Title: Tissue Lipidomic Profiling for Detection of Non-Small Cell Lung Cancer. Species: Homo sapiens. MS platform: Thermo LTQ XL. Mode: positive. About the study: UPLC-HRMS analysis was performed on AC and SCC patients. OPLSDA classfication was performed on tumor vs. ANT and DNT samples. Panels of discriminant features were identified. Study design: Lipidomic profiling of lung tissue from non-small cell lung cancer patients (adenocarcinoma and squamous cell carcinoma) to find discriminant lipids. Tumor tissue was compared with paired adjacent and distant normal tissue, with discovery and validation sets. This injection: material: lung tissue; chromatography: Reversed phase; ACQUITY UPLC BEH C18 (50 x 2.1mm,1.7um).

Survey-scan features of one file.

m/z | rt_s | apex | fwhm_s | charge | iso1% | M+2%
846.5478 | 96 | 8.5e6 | 25 | 1 | 50 | -
844.5326 | 96 | 6.1e6 | 27 | 1 | 42 | -
282.4043 | 96 | 5.7e6 | 16 | - | - | -
762.5267 | 96 | 5.7e6 | 7 | 1 | 35 | -
833.5716 | 96 | 5.0e6 | 27 | - | - | -
457.3498 | 96 | 4.9e6 | 15 | - | - | -
506.4198 | 96 | 4.3e6 | 15 | - | - | -
702.4692 | 96 | 4.0e6 | 18 | 1 | 62 | -
636.4588 | 96 | 3.3e6 | 17 | - | - | -
770.5318 | 96 | 3.2e6 | 15 | - | - | -
252.2684 | 96 | 3.1e6 | 18 | - | - | -
473.3237 | 96 | 3.1e6 | 12 | - | - | -
132.0767 | 96 | 2.6e6 | 23 | - | - | -
632.3917 | 96 | 2.5e6 | 20 | 1 | 42 | -
680.4125 | 96 | 2.5e6 | 13 | - | - | -
504.3059 | 96 | 2.4e6 | 13 | - | - | -
790.5203 | 96 | 2.2e6 | 19 | - | - | -
435.3675 | 96 | 2.1e6 | 6 | - | - | -
114.0916 | 96 | 2.1e6 | 44 | - | - | -
322.2737 | 96 | 2.0e6 | 8 | - | - | -
128.1070 | 96 | 1.9e6 | 38 | - | - | -
163.1480 | 96 | 1.5e6 | 15 | - | - | -
342.3365 | 96 | 1.4e6 | 13 | - | - | -
661.4270 | 96 | 1.3e6 | 10 | - | - | -
494.3406 | 96 | 1.3e6 | 13 | - | - | -
212.2007 | 98 | 7.7e6 | 15 | 1 | 17 | -
442.3886 | 98 | 7.4e6 | 15 | 1 | 36 | -
963.6396 | 98 | 7.2e6 | 9 | 1 | 64 | -
226.2162 | 98 | 7.1e6 | 17 | - | - | -
674.4366 | 98 | 5.9e6 | 13 | 1 | 52 | -
184.1694 | 98 | 4.4e6 | 15 | - | - | -
440.4090 | 98 | 4.2e6 | 11 | 1 | 41 | -
706.4636 | 98 | 2.1e6 | 17 | - | - | -
140.8854 | 98 | 1.6e6 | 9 | - | - | -
136.0616 | 98 | 1.5e6 | 6 | - | - | -
462.3940 | 98 | 1.4e6 | 11 | - | - | -
700.4539 | 99 | 9.4e6 | 20 | 1 | 44 | -
408.3681 | 99 | 6.3e6 | 11 | - | - | -
240.2318 | 99 | 5.9e6 | 15 | - | - | -
802.5215 | 99 | 5.5e6 | 16 | 1 | 58 | -
319.3035 | 99 | 5.2e6 | 15 | - | - | -
872.5637 | 99 | 5.0e6 | 45 | - | - | -
314.3049 | 99 | 4.8e6 | 21 | - | - | -
580.3608 | 99 | 3.7e6 | 27 | 1 | 37 | -
508.3393 | 99 | 3.6e6 | 11 | - | - | -
689.5216 | 99 | 3.4e6 | 9 | - | - | -
299.3057 | 99 | 3.2e6 | 17 | - | - | -
320.2350 | 99 | 3.1e6 | 13 | - | - | -
870.5478 | 99 | 3.0e6 | 61 | 1 | 44 | -
135.1167 | 99 | 2.8e6 | 15 | - | - | -
156.1382 | 99 | 2.8e6 | 13 | - | - | -
761.5137 | 99 | 2.7e6 | 17 | - | - | -
715.4722 | 99 | 2.5e6 | 16 | - | - | -
413.3231 | 99 | 2.5e6 | 13 | - | - | -
315.3088 | 99 | 2.2e6 | 16 | - | - | -
609.3954 | 99 | 2.2e6 | 24 | - | - | -
323.3053 | 99 | 2.2e6 | 15 | - | - | -
868.5314 | 99 | 2.1e6 | 16 | - | - | -
302.2453 | 99 | 2.1e6 | 17 | - | - | -
786.4920 | 99 | 1.7e6 | 33 | - | - | -
686.4371 | 99 | 1.6e6 | 11 | - | - | -
716.4844 | 99 | 1.6e6 | 13 | - | - | -
804.5027 | 99 | 1.5e6 | 17 | - | - | -
616.3965 | 99 | 1.5e6 | 14 | - | - | -
144.0806 | 99 | 1.4e6 | 7 | - | - | -
744.4805 | 99 | 1.2e6 | 23 | - | - | -
664.4180 | 100 | 1.0e7 | 11 | 1 | 58 | -
694.4645 | 100 | 7.2e6 | 11 | 1 | 41 | 21
466.3887 | 100 | 6.7e6 | 18 | 1 | 35 | -
282.2535 | 100 | 5.9e6 | 13 | - | - | -
170.1538 | 100 | 4.2e6 | 17 | - | - | -
662.4749 | 100 | 3.6e6 | 11 | 1 | 39 | -
684.4588 | 100 | 3.4e6 | 15 | - | - | -
429.2970 | 100 | 2.6e6 | 17 | - | - | -
726.4697 | 100 | 2.1e6 | 16 | - | - | -
401.2832 | 100 | 1.9e6 | 7 | - | - | -
771.5347 | 100 | 1.4e6 | 13 | - | - | -
453.3976 | 100 | 1.4e6 | 6 | - | - | -
104.0710 | 100 | 1.2e6 | 36 | - | - | -
720.4795 | 100 | 1.2e6 | 35 | - | - | -
673.4268 | 100 | 1.1e6 | 9 | - | - | -
207.1491 | 100 | 1.1e6 | 21 | - | - | -
282.3000 | 101 | 8.0e6 | 19 | - | - | -
432.3469 | 101 | 7.9e6 | 9 | 1 | 33 | -
370.2771 | 101 | 7.4e6 | 11 | 1 | 29 | -
704.4849 | 101 | 4.5e6 | 13 | 1 | 49 | -
836.5423 | 101 | 4.2e6 | 32 | 1 | 55 | -
826.5216 | 101 | 4.2e6 | 19 | 1 | 59 | -
356.3154 | 101 | 3.5e6 | 8 | - | - | -
728.4844 | 101 | 2.6e6 | 18 | - | - | -
163.1157 | 101 | 2.3e6 | 47 | - | - | -
567.4155 | 101 | 1.9e6 | 18 | - | - | -
576.4020 | 101 | 1.6e6 | 9 | - | - | -
1096.7908 | 101 | 1.6e6 | 8 | - | - | -
758.4942 | 101 | 1.5e6 | 27 | - | - | -
148.0603 | 101 | 1.3e6 | 6 | - | - | -
832.5678 | 102 | 1.1e7 | 23 | - | - | -
760.5115 | 102 | 4.5e6 | 23 | - | - | -
852.5375 | 102 | 3.0e6 | 27 | 1 | 48 | -
142.1225 | 102 | 2.9e6 | 78 | - | - | -
